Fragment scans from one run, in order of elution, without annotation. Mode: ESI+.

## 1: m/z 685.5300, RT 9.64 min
pic 685.5291 / 999
pic 520.5806 / 235
pic 683.5356 / 222
pic 682.6629 / 79
pic 681.5276 / 58
pic 522.5850 / 48
pic 680.6494 / 42
pic 539.5874 / 39
pic 150.1381 / 38
pic 574.4601 / 38

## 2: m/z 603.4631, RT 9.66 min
pic 603.4636 / 999
pic 291.1939 / 33
pic 600.5693 / 29
pic 601.4683 / 24
pic 564.6016 / 19
pic 313.2778 / 18
pic 292.2009 / 11
pic 293.2125 / 11
pic 562.5883 / 9
pic 347.2192 / 8

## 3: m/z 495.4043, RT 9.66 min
pic 495.4041 / 999
pic 239.2357 / 76
pic 225.2305 / 73
pic 493.4230 / 46
pic 270.3148 / 42
pic 253.2481 / 39
pic 256.3019 / 39
pic 396.2393 / 26
pic 416.8145 / 25
pic 204.1012 / 24

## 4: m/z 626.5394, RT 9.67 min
pic 624.6102 / 999
pic 563.4686 / 575
pic 313.2692 / 530
pic 325.2446 / 386
pic 495.2624 / 348
pic 622.6177 / 341
pic 623.6057 / 333
pic 610.4526 / 318
pic 297.3264 / 295
pic 245.2279 / 280

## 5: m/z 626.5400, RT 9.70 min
pic 624.6273 / 999
pic 624.5083 / 876
pic 368.3994 / 515
pic 623.0457 / 346
pic 326.2431 / 315
pic 290.2574 / 261
pic 348.2741 / 261
pic 563.4592 / 261
pic 621.4794 / 254
pic 553.5695 / 246

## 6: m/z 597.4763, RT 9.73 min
pic 597.4751 / 999
pic 594.6152 / 452
pic 595.6196 / 355
pic 562.5981 / 202
pic 563.5988 / 55
pic 564.6113 / 43
pic 291.2030 / 39
pic 342.3346 / 35
pic 593.6176 / 34
pic 298.3579 / 32

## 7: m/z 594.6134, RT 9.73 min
pic 594.6187 / 999
pic 592.5953 / 312
pic 562.5917 / 101
pic 592.4205 / 54
pic 591.4803 / 53
pic 281.2452 / 45
pic 592.9093 / 35
pic 298.3659 / 34
pic 317.1450 / 31
pic 346.2863 / 30

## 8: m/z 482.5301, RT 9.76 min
pic 482.5316 / 999
pic 480.5419 / 607
pic 394.4398 / 65
pic 269.3096 / 57
pic 479.5559 / 43
pic 224.1404 / 42
pic 315.1729 / 42
pic 222.2359 / 38
pic 442.4443 / 37
pic 242.2920 / 36

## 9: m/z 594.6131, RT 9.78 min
pic 594.6155 / 999
pic 592.5878 / 228
pic 591.4503 / 95
pic 312.3290 / 46
pic 342.3433 / 45
pic 590.0413 / 42
pic 562.5970 / 41
pic 283.2735 / 38
pic 362.3680 / 35
pic 296.3364 / 31

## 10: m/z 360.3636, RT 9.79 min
pic 360.3670 / 999
pic 268.3036 / 483
pic 290.1834 / 124
pic 256.2699 / 115
pic 358.3038 / 110
pic 269.3062 / 105
pic 358.1575 / 105
pic 246.1971 / 96
pic 266.9507 / 48
pic 299.1979 / 43

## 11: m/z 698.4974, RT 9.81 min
pic 698.5006 / 999
pic 695.5471 / 529
pic 696.5662 / 170
pic 694.6777 / 112
pic 389.1550 / 77
pic 693.5216 / 64
pic 692.6295 / 62
pic 548.6163 / 61
pic 430.2211 / 56
pic 301.2854 / 55

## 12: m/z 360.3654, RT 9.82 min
pic 360.3603 / 999
pic 268.2975 / 758
pic 240.2721 / 147
pic 318.1448 / 141
pic 269.3230 / 129
pic 335.1013 / 123
pic 184.2207 / 118
pic 313.2068 / 118
pic 342.3279 / 112
pic 358.2599 / 100

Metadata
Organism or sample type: Cyanobacteria
Mass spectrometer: microTOF LC
Preparation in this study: Crude extracts and 75% and 100% MeOH fractions after C8 chromatography; analysed by LC-MS on a microTOF LC instrument.
Method: microTOF LC
Setting: freshwater
Material: culture extract
Project: Freshwater Cyanobacteria Crudes and Fractions University of Hawaii at Manoa
